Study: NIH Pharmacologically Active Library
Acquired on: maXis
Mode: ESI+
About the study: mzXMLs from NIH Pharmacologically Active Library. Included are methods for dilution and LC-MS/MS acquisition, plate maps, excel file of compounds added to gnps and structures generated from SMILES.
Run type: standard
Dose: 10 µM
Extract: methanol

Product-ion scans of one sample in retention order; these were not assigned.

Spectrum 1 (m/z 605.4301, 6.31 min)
         m/z        Abund
    210.9403           77
    214.9132           81
    262.8435           91
    290.8371           97
    305.0659           79
    328.8557           95
    380.4604           85
    387.8526           81
    412.4140          109
    436.2733           99
    489.0543          103
    496.8537           71
    546.1826           73
    605.4228         1000

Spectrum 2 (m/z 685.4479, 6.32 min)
         m/z        Abund
    219.1618          891
    230.8581          854
    293.9716          691
    370.3418         1000
    372.8125          709
    417.2339          963
    450.8010          764
    453.9717          691
    461.0641          782
    507.0292          836
    529.0071          909
    623.0463          891
    682.2620          709
    683.4147          982

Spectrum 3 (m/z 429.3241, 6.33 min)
         m/z        Abund
    108.9397          833
    122.0856          685
    186.1258          796
    187.9631          833
    212.8673          704
    252.9267          741
    268.0517          648
    283.1636          667
    294.8669          833
    320.0659         1000
    340.2026          778
    361.2298          778
    366.1413          704
    426.2759          667

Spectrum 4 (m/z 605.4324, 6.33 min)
         m/z        Abund
    122.0636          797
    175.1199          712
    261.1334          882
    278.9029          678
    279.2453          746
    281.1343          627
    323.3930          695
    331.2250          627
    334.1178          729
    339.1425          627
    407.1651         1000
    499.0976          729
    560.2271          661
    602.5228          644

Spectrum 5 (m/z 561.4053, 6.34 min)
         m/z        Abund
    158.9676          773
    173.0820          818
    197.0505          636
    238.9541          560
    285.2271          667
    312.9488          969
    386.0485         1000
    396.1601          545
    435.2271          818
    448.2868          621
    473.8234          667
    511.3326          606
    549.2579          803
    550.3079          621

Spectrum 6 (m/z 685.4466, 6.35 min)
         m/z        Abund
    165.0575          572
    169.0783          800
    217.0988          800
    225.1695          543
    270.8026          686
    316.7843          572
    342.2726         1000
    367.1589          600
    385.1536          557
    443.7976          643
    476.6742          629
    496.2612          572
    510.7074          729
    683.4344          843

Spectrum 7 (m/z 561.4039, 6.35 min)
         m/z        Abund
    171.0639          182
    173.1083          139
    191.9599          148
    220.9308          130
    236.9525          154
    290.8649          145
    299.9227          130
    306.8874          173
    317.0429          188
    327.1262          139
    349.2004          130
    491.1483          142
    547.3146          154
    561.3968         1000

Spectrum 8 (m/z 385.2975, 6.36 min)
         m/z        Abund
     85.9533          427
    112.9965          352
    120.9294          276
    123.0794          248
    145.9627          359
    178.9731          317
    184.1084          297
    197.0226          276
    220.0914          248
    289.0415          276
    310.8364          345
    325.3216          276
    350.8388          269
    385.2954         1000

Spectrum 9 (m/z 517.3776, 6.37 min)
         m/z        Abund
    133.0279          815
    166.1742         1000
    174.1232          796
    212.1711          778
    262.0541          722
    271.9402          704
    274.8626          741
    309.1369          796
    352.6641          889
    372.7288          741
    373.8363         1000
    433.7255          759
    505.3198          796
    506.2866          815

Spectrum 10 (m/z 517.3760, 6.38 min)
         m/z        Abund
    110.8843          136
    143.0224          164
    194.1083          145
    254.2863          151
    273.0703          139
    275.1132          136
    285.8155          161
    289.1496          167
    360.1825          155
    371.1594          158
    485.2683          164
    501.7821          142
    513.8152          189
    517.3740         1000

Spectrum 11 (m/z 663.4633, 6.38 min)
         m/z        Abund
    240.8746          378
    279.1920          480
    288.9330          323
    307.1173          370
    317.9719          354
    346.7312          323
    383.1351          402
    395.4471          378
    439.2016          646
    440.1980          402
    495.2733         1000
    551.3411          662
    552.3271          559
    553.7868          323

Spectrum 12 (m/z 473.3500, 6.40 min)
         m/z        Abund
     46.0269          122
     86.8765          131
    107.0636          146
    111.0961          113
    163.1834          113
    187.1181          107
    211.1257          124
    249.9443          122
    274.1502          159
    276.1707          113
    312.3022          113
    341.1467          113
    388.0728          115
    473.3430         1000

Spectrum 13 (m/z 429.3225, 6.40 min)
         m/z        Abund
     67.0022          212
    155.9656          180
    169.0446          244
    214.1673          226
    225.0679          157
    234.0751          194
    272.2947          263
    291.0141          198
    334.9223          198
    341.1798          184
    378.2205          203
    409.2078          194
    426.2717          189
    429.3185         1000

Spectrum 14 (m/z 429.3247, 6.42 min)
         m/z        Abund
     85.8795          719
    123.0771          877
    123.9641          842
    158.1029          719
    167.0347          754
    215.1616         1000
    248.0630          772
    252.1232          772
    263.9065          965
    304.9655          737
    321.9807          825
    331.2172          772
    384.1774          982
    411.4976          982

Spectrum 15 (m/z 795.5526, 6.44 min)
         m/z        Abund
    130.1557          163
    203.0718          166
    309.2101          133
    317.8335          163
    375.9478          176
    445.8542          133
    535.7953          133
    540.2827          146
    553.2343          123
    573.7808          186
    622.1434          116
    701.9764          123
    793.4197          140
    795.5475         1000

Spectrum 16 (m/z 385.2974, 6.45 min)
         m/z        Abund
    100.0805          224
    160.9990          214
    165.0931          229
    166.0688          188
    166.9523          182
    196.0848          240
    200.0849          344
    213.1460          208
    233.0711          208
    264.0034          229
    292.9421          203
    309.1990          693
    314.2032          234
    385.2951         1000

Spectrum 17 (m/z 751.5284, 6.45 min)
         m/z        Abund
    156.9488         1000
    200.9585          793
    243.9454          690
    258.8930          707
    347.7917          655
    407.9723          811
    465.1420          811
    569.3307          621
    587.8875          621
    608.2616          690
    685.4244          897
    702.9308          759
    717.6077          828
    744.1498          759

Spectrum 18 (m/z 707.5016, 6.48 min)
         m/z        Abund
    212.2694          877
    221.1999          842
    288.8349          860
    309.8263          860
    371.2429          772
    417.0392         1000
    463.5081          895
    625.9169          877
    632.1566          719
    638.2714          842
    654.6467          789
    663.5989          737
    686.5063          807
    705.4081          860

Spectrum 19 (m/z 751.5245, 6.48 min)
         m/z        Abund
    159.1130         1000
    178.1086          759
    242.8524          741
    265.0393          851
    280.1405          722
    301.1507          741
    313.8118          759
    348.9249          722
    411.1746          926
    420.7257          759
    436.9933          889
    509.3045          889
    663.3221          685
    682.5904          907

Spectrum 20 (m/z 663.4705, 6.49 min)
         m/z        Abund
    230.9189           32
    252.0411           30
    327.0642           34
    327.0847           61
    329.1702           34
    383.1381          167
    384.1369           37
    439.2004          101
    440.2040           96
    495.2573           87
    496.2666           36
    552.3370           53
    588.1580           29
    663.4647         1000

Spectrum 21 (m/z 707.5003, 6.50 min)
         m/z        Abund
     44.9503           85
    219.1032           79
    247.2048           69
    250.9521          103
    297.1679           79
    337.0568           72
    407.2251           81
    439.1927           79
    495.2763           85
    498.9195           81
    551.3212           81
    570.1205           74
    607.3802          101
    707.4919         1000

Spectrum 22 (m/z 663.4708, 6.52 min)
         m/z        Abund
     98.9884           42
    170.0916           40
    327.0814           69
    328.0758           63
    383.1395          142
    384.1482          103
    439.2013           97
    495.2635          193
    496.2696           56
    497.2716           36
    543.3266           36
    551.3278           66
    607.3898           42
    663.4632         1000

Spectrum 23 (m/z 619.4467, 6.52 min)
         m/z        Abund
     82.9918           30
    240.1030           29
    312.9945           32
    428.9386           27
    437.2378           38
    441.9084           29
    488.7734           32
    514.4020           29
    533.1222           29
    541.3381           29
    547.8173           32
    596.6890           29
    603.9843           29
    619.4376         1000

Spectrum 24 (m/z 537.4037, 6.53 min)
         m/z        Abund
    173.0977          776
    181.0773          965
    220.9337          672
    261.1108          758
    274.7832          810
    296.3348          758
    301.1405          776
    319.2402          724
    327.1872          793
    346.2126          827
    475.4927          707
    495.2587          845
    495.3296          707
    534.3591         1000

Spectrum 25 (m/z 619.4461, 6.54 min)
         m/z        Abund
    108.0565          625
    148.9426          490
    263.2636          437
    292.0540          458
    295.1950          448
    306.1381          542
    382.2372          437
    395.6848          469
    437.2281         1000
    494.3025          521
    521.2772          469
    562.4952          479
    574.9735          500
    617.5106          458

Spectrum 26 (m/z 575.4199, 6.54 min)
         m/z        Abund
    156.9514          807
    158.9676          702
    188.8482          702
    314.7364          702
    315.2234          737
    371.4118          894
    381.2339          702
    381.2884         1000
    384.8019          719
    387.7318          965
    393.1972          842
    415.8535          737
    557.3430          772
    566.3536          789

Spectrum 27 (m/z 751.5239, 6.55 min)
         m/z        Abund
    197.9735          682
    202.1087          698
    301.1405          667
    301.2130          603
    370.1931          587
    384.9425          984
    406.2659          777
    455.1989          650
    643.4059          635
    654.7897          650
    685.4308          984
    709.3793         1000
    711.2458          667
    749.9657          650

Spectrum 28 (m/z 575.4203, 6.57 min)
         m/z        Abund
    133.9823          698
    142.0601          643
    215.1734          603
    261.1398          616
    267.9051          616
    313.8825          808
    357.9124          643
    393.2100         1000
    438.2177          712
    450.1259          671
    508.1512          685
    539.7372          671
    550.7188          643
    573.5618          712

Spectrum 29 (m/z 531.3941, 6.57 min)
         m/z        Abund
    145.0839          889
    279.2653          908
    301.8594          778
    310.1910          815
    347.1799          926
    350.9729          908
    388.3748          945
    417.3037          945
    424.7937          889
    432.2013          833
    474.0400         1000
    516.3314          982
    526.8450          852
    528.2988          870

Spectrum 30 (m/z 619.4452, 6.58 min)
         m/z        Abund
    169.0860          915
    189.1266         1000
    227.1119          894
    247.2062          937
    282.9024          958
    287.1463          830
    292.9186         1000
    323.2248          851
    335.2648          915
    337.1113          915
    364.8437          873
    474.1137          809
    574.7589          937
    616.1464          979

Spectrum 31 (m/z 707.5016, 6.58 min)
         m/z        Abund
    114.0993          800
    208.1144          617
    239.2342          617
    302.7730          733
    324.0627          766
    340.3275          583
    357.1563          750
    363.1653          717
    392.9025          683
    435.1939          666
    476.0963          733
    491.3334          600
    560.0151          583
    564.2242         1000

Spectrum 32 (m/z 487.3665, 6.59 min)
         m/z        Abund
    126.9761           73
    149.0204           61
    228.9393           65
    283.8239           49
    285.0928           47
    299.3026           58
    306.1452           44
    347.3136           48
    375.2384           54
    401.1833           57
    419.1704           48
    476.5700           58
    484.1733           44
    487.3602         1000

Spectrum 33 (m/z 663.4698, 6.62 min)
         m/z        Abund
    159.1131          162
    251.0410          162
    312.3009          165
    328.0731          234
    383.1459          287
    384.1482          246
    439.2046          555
    440.1971          265
    495.2610          592
    496.2705          427
    551.3332          545
    552.3277          355
    607.3891          193
    663.4623         1000

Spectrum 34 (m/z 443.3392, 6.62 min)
         m/z        Abund
    139.8882           87
    151.9094           87
    155.0520          100
    158.0953          100
    165.0061           91
    165.0623          108
    199.0052           91
    262.0569           87
    297.9195           83
    345.1576           89
    352.6785          117
    364.0605           85
    417.0308           83
    443.3333         1000

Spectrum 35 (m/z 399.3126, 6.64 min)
         m/z        Abund
    110.1414           93
    147.0779          109
    156.8963           98
    186.1010          116
    189.0914          135
    205.0858          121
    217.1019          119
    232.8097          121
    237.0807          109
    248.0721          126
    269.0330          109
    312.6807          114
    338.1274           95
    399.3072         1000

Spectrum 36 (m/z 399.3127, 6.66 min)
         m/z        Abund
    131.1657          143
    134.9584          128
    223.1280          109
    231.0639          109
    237.0763          119
    238.0789          145
    292.3088          131
    311.1483          119
    316.0793          133
    352.6673          145
    355.1985          109
    356.7155          169
    389.1042          114
    399.3076         1000

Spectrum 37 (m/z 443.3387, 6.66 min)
         m/z        Abund
    169.0858          170
    174.1334          292
    175.0091          246
    223.1310          170
    240.9176          199
    247.1451          234
    261.2199          175
    263.1180          374
    271.1035          187
    275.1361          199
    301.1713          246
    325.1452          199
    352.6785          211
    443.3333         1000

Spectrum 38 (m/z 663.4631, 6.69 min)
         m/z        Abund
    124.0905          294
    147.1239          303
    327.0742          336
    328.0810          370
    330.2760          265
    383.1408          772
    384.1390          313
    439.2038         1000
    440.2054          592
    495.2635          825
    496.2681          915
    497.2692          308
    551.3273          976
    552.3320          720

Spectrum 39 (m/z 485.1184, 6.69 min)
         m/z        Abund
     95.0967          767
    211.0533         1000
    216.0676          600
    221.9316          667
    236.2512          733
    245.9484          667
    254.1886          717
    271.1463          600
    284.1422          833
    309.8719          583
    347.8587          583
    369.3815          633
    395.2294          700
    443.2104          650

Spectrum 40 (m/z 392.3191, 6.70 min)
         m/z        Abund
    128.9573          574
    147.1215         1000
    148.0136          396
    149.0253          475
    160.1138          505
    161.1304          376
    196.9777          396
    262.1751          664
    263.1730          366
    269.0169          406
    280.3504          366
    288.1182          426
    297.3154          465
    300.1361          366

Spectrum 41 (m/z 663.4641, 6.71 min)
         m/z        Abund
    327.0825          267
    350.2686          132
    363.1768          162
    383.1402          768
    384.1461          179
    407.9487          148
    439.2024          810
    440.2060          501
    495.1926          202
    495.2654         1000
    496.2638          367
    551.3250          360
    552.3378          255
    607.3853          148

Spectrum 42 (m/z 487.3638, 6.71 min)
         m/z        Abund
     86.9563           91
    148.0816           87
    191.1858           97
    237.1455           91
    242.0717           93
    311.2612          110
    321.3955           84
    325.1673           95
    334.6530          110
    342.0370          130
    360.3415           95
    408.1497           84
    445.2664          115
    487.3584         1000

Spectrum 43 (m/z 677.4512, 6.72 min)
         m/z        Abund
    132.9912          518
    133.0831          577
    207.0650          589
    327.0706          530
    357.1034          506
    385.2395          506
    439.1923          695
    439.2280          659
    495.2590         1000
    495.2919          636
    500.9715          589
    552.3166          518
    607.3694          530
    663.4448          483

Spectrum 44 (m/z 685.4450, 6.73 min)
         m/z        Abund
    191.9431           46
    226.9396           36
    245.0689           37
    314.1891           46
    329.2495           38
    407.2129           44
    447.1536           42
    465.8334           37
    512.8410           37
    553.3137           44
    638.9101           36
    645.3759           38
    683.4364           57
    685.4352         1000

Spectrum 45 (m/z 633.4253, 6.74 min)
         m/z        Abund
    157.9853          122
    158.9700          176
    284.1489          179
    336.8115          179
    362.9185          137
    366.9678          141
    479.3847          141
    496.4417          134
    517.2857          164
    549.0988          164
    580.4122          141
    590.3126          130
    631.0562          153
    633.4166         1000

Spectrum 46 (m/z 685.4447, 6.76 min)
         m/z        Abund
    226.9466          788
    300.1393          980
    374.2897          807
    376.3024          807
    392.8403         1000
    437.8295          788
    440.2107          980
    441.2260          769
    443.0926          750
    463.3020          980
    589.3646          769
    605.1726          769
    621.4329          827
    669.4973          846

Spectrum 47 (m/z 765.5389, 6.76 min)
         m/z        Abund
    108.0853           91
    129.9875           95
    133.9797          132
    317.1699           93
    361.2708          100
    471.7929          118
    478.0604           97
    479.7940          116
    537.2977           97
    537.3899          109
    685.4373           91
    686.4370          102
    686.4445          165
    765.5299         1000

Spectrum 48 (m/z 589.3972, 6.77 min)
         m/z        Abund
    133.9843          221
    250.1800          188
    254.1147          171
    279.8339          158
    299.1195          179
    353.3028          196
    380.7905          179
    383.8844          162
    453.3189          225
    457.5451          217
    546.0989          175
    587.2309          171
    587.3853          171
    589.3911         1000

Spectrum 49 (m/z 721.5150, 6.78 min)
         m/z        Abund
    345.9715           75
    388.3311           67
    397.2932           74
    422.9900           75
    438.3336           92
    439.2550           67
    520.8631           79
    521.4037           85
    551.3552           74
    556.4732           66
    604.4238           75
    684.5099           66
    685.4268          229
    721.5061         1000

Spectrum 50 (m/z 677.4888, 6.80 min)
         m/z        Abund
    200.1440           39
    221.9997           40
    236.9429           40
    251.0497           38
    263.8352           46
    352.8393           44
    383.1302           40
    439.2071           96
    495.2645           83
    496.2465           61
    496.2747           39
    551.3365           91
    607.3958           79
    677.4799         1000

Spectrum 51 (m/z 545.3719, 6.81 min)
         m/z        Abund
    113.0767          697
    136.1007          643
    151.1488          625
    184.8894          554
    211.2007          714
    266.0576          554
    275.0866          625
    297.7959         1000
    382.8441          804
    396.1279          732
    487.6604          661
    508.4198          714
    525.2103          661
    540.3425          571

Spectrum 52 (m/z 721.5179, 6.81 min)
         m/z        Abund
    184.8903          228
    212.1418          252
    379.8940          257
    439.2166          277
    549.4298          175
    551.3463          223
    571.8179          180
    607.3832          223
    608.3842          175
    634.4453          180
    685.4299         1000
    690.5012          204
    719.3967          219
    721.5099          932

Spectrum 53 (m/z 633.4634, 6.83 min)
         m/z        Abund
     57.0458          643
    158.9599          629
    193.9752          643
    296.7905          658
    326.9099          658
    430.7705          629
    437.2327         1000
    471.1018          643
    520.8499          629
    561.8766          715
    563.5291          757
    570.8999          729
    605.0605          629
    631.1361          629

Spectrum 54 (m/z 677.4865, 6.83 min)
         m/z        Abund
    167.0501          217
    314.7680          222
    327.0790          198
    344.7955          198
    383.1374          329
    391.9835          213
    411.3400          256
    439.2028         1000
    440.1955          329
    482.8597          251
    495.2610          536
    541.7130          208
    551.3202          382
    607.3760          304

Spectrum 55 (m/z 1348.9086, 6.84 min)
         m/z        Abund
    336.8224           82
    362.3614           84
    561.4709           79
    659.2940           86
    685.4317         1000
    686.4338          608
    686.5792          114
    687.4383           89
    702.4034           84
    703.4641          107
    754.1735          102
    757.3141           82
    964.1603           82
   1078.0352           98

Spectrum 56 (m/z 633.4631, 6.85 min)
         m/z        Abund
     67.9931          406
    167.0063          475
    210.0020          456
    284.1723          485
    301.1318          426
    325.2243          485
    374.2245          406
    437.2245         1000
    443.4323          485
    563.3777          465
    576.1047          406
    607.7905          515
    621.8403          456
    631.4343          614

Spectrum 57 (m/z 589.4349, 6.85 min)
         m/z        Abund
     80.0893          982
    199.0305         1000
    248.1349          909
    263.1568          854
    281.2969          818
    301.1403          727
    331.1518          709
    366.9525          745
    378.7932          745
    386.4236          800
    393.7548          964
    418.7887          873
    480.2653          709
    491.1609          800

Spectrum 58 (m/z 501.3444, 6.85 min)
         m/z        Abund
     96.0872          223
    186.1554          241
    214.8667          150
    230.0486          150
    235.1328          195
    252.8695          200
    299.1610          191
    341.1023          150
    387.2613          159
    410.7831          141
    415.1797          141
    425.3185          109
    459.4334          168
    501.3396         1000

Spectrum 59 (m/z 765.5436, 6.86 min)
         m/z        Abund
    187.0989          204
    244.1568          258
    309.2030          183
    322.8453          215
    351.1926          204
    442.9002          269
    535.3575          204
    545.3275          215
    674.1509          237
    685.4388          403
    686.4224          194
    688.4631          188
    720.1318          220
    765.5363         1000

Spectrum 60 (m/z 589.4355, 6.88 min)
         m/z        Abund
     77.8977           40
    263.9615           51
    301.1301           39
    321.2561           56
    332.8819           49
    336.2822           44
    364.8550           43
    401.3464           41
    477.7782           47
    519.0891           47
    525.5026           40
    534.9112           43
    544.3708           43
    589.4280         1000

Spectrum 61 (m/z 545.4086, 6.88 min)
         m/z        Abund
    112.1538          162
    143.0295          135
    248.1257          122
    285.1362          110
    291.8907          107
    322.9027          132
    336.7933          117
    344.1012          100
    361.1502          122
    391.9601          130
    408.1615          115
    475.1975           95
    536.1871          142
    545.4028         1000

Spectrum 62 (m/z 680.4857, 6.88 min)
         m/z        Abund
    383.1348          383
    384.1306          280
    439.1927         1000
    456.3077          280
    495.2638          772
    496.2684          585
    551.3260          632
    573.0707          280
    607.3967          471
    608.3726          290
    677.4807          705
    678.4830          357
    678.8414          290
    680.4874          415

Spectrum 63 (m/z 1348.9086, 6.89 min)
         m/z        Abund
    213.0125           60
    292.3295           53
    379.3282           46
    402.6833           62
    447.9200           47
    492.9183           59
    595.2895           61
    685.4334         1000
    686.4349          550
    687.4319          135
    688.4530           66
    689.7487           61
    726.4913           51
    897.8492           61

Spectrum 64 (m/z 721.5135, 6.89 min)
         m/z        Abund
    129.9900          163
    246.8826          148
    272.2782          200
    278.8828          159
    307.8153          174
    371.2663          207
    439.2408          178
    467.2737          159
    524.5312          148
    546.6439          148
    552.3364          152
    607.3870          189
    685.4343         1000
    721.5143          552

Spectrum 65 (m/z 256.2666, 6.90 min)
         m/z        Abund
     88.0735          779
    102.0939          662
    116.1054          941
    131.0725          662
    147.0131          779
    149.1298          721
    156.1447          662
    159.1083          794
    170.1489          882
    171.1015         1000
    182.0997          647
    184.1004          779
    198.1306         1000
    238.2595          662

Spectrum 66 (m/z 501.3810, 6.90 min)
         m/z        Abund
    139.9850           56
    162.9421           54
    173.0691           53
    185.8870           50
    263.3123           54
    273.8276           59
    312.9737           54
    347.2136           57
    348.2528           60
    387.9634           57
    421.2123           56
    424.2445           54
    498.3868           54
    501.3738         1000

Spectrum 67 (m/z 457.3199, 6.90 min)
         m/z        Abund
    119.0502          239
    122.0549          207
    135.0766          218
    137.0989          229
    171.9972          181
    172.1068          202
    218.9680          239
    302.1674          181
    307.7807          239
    307.9938          197
    342.7848          202
    370.2776          202
    374.9687          229
    457.3133         1000

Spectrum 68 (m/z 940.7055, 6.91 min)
         m/z        Abund
    112.8654          142
    274.1537          131
    282.2837          137
    305.1814          120
    311.9323          120
    435.2981          165
    458.7263          134
    495.2548          120
    563.5914          125
    566.3683          125
    576.1534          131
    685.4345         1000
    686.4382          385
    687.4456          171

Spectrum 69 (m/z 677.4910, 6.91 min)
         m/z        Abund
    189.1767          391
    206.8732          473
    255.1411          391
    383.1364          864
    385.1889          382
    399.2364          518
    439.2008          909
    495.0998          500
    495.2585         1000
    496.2647          391
    538.9195          518
    551.3218          455
    552.3381          609
    607.3790          746

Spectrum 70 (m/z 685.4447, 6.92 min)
         m/z        Abund
    347.2095           29
    353.2565           37
    385.1377           25
    429.8913           27
    496.2691           25
    543.0621           26
    563.0853           26
    635.7650           28
    674.3478           26
    677.8462           29
    682.1123           25
    683.0743           28
    683.4266           25
    685.4351         1000

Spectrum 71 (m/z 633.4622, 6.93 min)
         m/z        Abund
    184.8869           83
    226.9603           69
    288.8587           88
    342.8651           83
    343.7727           71
    374.8840           73
    416.2715           77
    433.2818           71
    481.7890           65
    533.2003           75
    551.4335           77
    622.3073           65
    627.4069           69
    633.4538         1000

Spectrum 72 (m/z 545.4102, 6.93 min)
         m/z        Abund
    123.1147          237
    144.0143          215
    184.8760          175
    240.1308          226
    244.0948          299
    262.9698          175
    281.7185          203
    284.2732          299
    338.8529          181
    374.2286          198
    466.3579          175
    505.5342          232
    543.3854          271
    545.4026         1000

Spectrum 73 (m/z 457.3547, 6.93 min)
         m/z        Abund
    134.0790          705
    135.0579          672
    201.1788          754
    227.0698          738
    235.0536          705
    259.7842         1000
    295.1918          590
    313.1998          672
    339.3294          885
    413.2437          885
    420.1423          689
    432.1846          754
    454.2438          656
    455.3193          656

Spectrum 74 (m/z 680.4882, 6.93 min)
         m/z        Abund
    353.2643          417
    354.2572          554
    383.1352          417
    439.2058          806
    440.2047          633
    495.2696          885
    496.2786          690
    551.3205          583
    552.3367          525
    553.3414          611
    607.3865         1000
    677.4611          834
    677.4975          921
    678.4925          482

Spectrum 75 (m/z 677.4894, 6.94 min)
         m/z        Abund
    343.2010          345
    344.2637          303
    374.2826          310
    383.1413          486
    385.8137          324
    388.7278          310
    439.2075          697
    466.7233          331
    483.9758          380
    495.2625          930
    496.2764          669
    551.3336         1000
    608.3641          423
    674.1927          366

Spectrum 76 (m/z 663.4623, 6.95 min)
         m/z        Abund
    147.1136          102
    327.0789          353
    328.0765          108
    383.1386          566
    439.1989          888
    440.2037          307
    495.2604         1000
    496.2692          418
    497.2635          145
    551.3207          443
    552.3284          362
    607.3873          151
    608.4018          132
    663.4529          160

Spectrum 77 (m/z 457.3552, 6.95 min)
         m/z        Abund
     56.9001          750
     90.0021          765
    110.0642          780
    165.1109          691
    177.1271          647
    246.8136          853
    246.8574          750
    285.1629          677
    349.0883         1000
    372.1713          647
    401.0511          691
    415.1877          853
    431.1629          883
    455.0201          839

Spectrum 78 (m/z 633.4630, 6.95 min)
         m/z        Abund
    109.0663          720
    134.0927          840
    181.0852          760
    217.0369          760
    243.9329         1000
    252.8758          820
    301.8625          720
    307.2636          700
    309.1749          740
    393.2493          780
    568.6051          740
    631.3409          920
    631.3759          720
    631.4160          760

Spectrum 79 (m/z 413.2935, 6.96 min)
         m/z        Abund
     59.9839          629
     72.9309          889
    147.0946          796
    147.1214          611
    151.1219          685
    157.0809          703
    184.9895          703
    217.2158          926
    273.1687          759
    286.1451          666
    288.0438          685
    295.1879         1000
    357.0164          777
    363.0663          889

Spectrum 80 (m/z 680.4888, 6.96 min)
         m/z        Abund
    328.0650          163
    383.1385          209
    439.2025          464
    440.2008          203
    495.2663          595
    496.2623          284
    551.3193         1000
    552.1249          193
    552.3282          376
    607.3891          516
    607.4329          173
    608.4041          261
    663.4517          268
    677.4694          196

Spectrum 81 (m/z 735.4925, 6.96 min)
         m/z        Abund
    110.0725          345
    193.1638          273
    234.1784          255
    311.2747          230
    362.7706          206
    373.2164          200
    374.3053          212
    379.9290          370
    409.7591          224
    490.8168          206
    551.3256          206
    596.7176          206
    689.4556          267
    735.4854         1000

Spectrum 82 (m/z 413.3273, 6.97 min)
         m/z        Abund
    101.9488          661
    156.0773          729
    194.9438          678
    215.1003          814
    217.1103          898
    217.1484         1000
    255.0899          678
    280.2838          746
    287.0213          814
    288.0338          729
    295.2256          712
    306.0578          712
    341.0179          932
    411.0374          678

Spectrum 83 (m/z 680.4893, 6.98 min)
         m/z        Abund
    384.1441          324
    439.2030          575
    440.2074          385
    441.2061          251
    495.2654         1000
    496.2652          700
    551.3202          741
    552.3334          705
    553.3298          279
    607.3845          607
    608.3923          397
    609.3944          243
    616.0521          283
    678.4942          320

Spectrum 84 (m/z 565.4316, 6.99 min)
         m/z        Abund
    107.9695          432
    129.9877          384
    156.0102          336
    337.8021          312
    345.1615          328
    464.3055          368
    539.8617          440
    545.3881          416
    551.9288          312
    562.3439          336
    562.8490          336
    563.3165          320
    563.3878         1000
    563.8599          320

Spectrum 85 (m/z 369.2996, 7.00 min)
         m/z        Abund
    109.0996          223
    146.9454          199
    167.1480          235
    175.0751          241
    196.1072          223
    201.8371          307
    203.1456          211
    208.1115          253
    240.1277          181
    264.8678          265
    313.1988          271
    315.1497          199
    323.2355          265
    369.3019         1000

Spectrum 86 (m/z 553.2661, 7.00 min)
         m/z        Abund
    117.9581          461
    119.0848          697
    123.1191          562
    133.9707          573
    223.0480          472
    248.3045          495
    270.1216          528
    313.1882          483
    326.0793          630
    351.8197          483
    419.1742         1000
    550.6099          584
    551.3439          708
    551.4569          652

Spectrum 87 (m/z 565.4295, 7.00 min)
         m/z        Abund
    149.1345          299
    159.9653          307
    208.9019          283
    247.2518          315
    252.8760          354
    257.0009          276
    310.1664          433
    371.2814          283
    402.7153          378
    406.2378          276
    422.0987          323
    517.8792          299
    563.3751         1000
    565.4233          402

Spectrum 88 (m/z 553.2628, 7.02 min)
         m/z        Abund
    133.0669          221
    184.8851          328
    249.9317          188
    284.8036          199
    349.2411          159
    362.9415          170
    403.1787          173
    411.8127          166
    419.1856          199
    452.9255          192
    466.2848          159
    470.0011          173
    551.3005          162
    553.2574         1000

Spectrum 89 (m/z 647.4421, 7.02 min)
         m/z        Abund
    242.9487          133
    289.8879          112
    311.2012          115
    333.2379          115
    400.7446          107
    411.7763          115
    417.9828          107
    433.9946          115
    434.8326          109
    437.2057          121
    437.2348          138
    458.6661          133
    585.4100          130
    647.4354         1000

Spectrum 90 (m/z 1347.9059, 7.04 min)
         m/z        Abund
    685.4333         1000
    686.4350          446
    687.4383          146

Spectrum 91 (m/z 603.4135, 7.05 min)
         m/z        Abund
    100.0704          637
    119.0846          609
    148.1200          681
    184.8839          580
    205.1187          594
    215.1759          652
    219.1206          724
    285.8252          623
    288.7770         1000
    352.8016          637
    355.1795          565
    371.1657          565
    499.4079          696
    601.3908          594
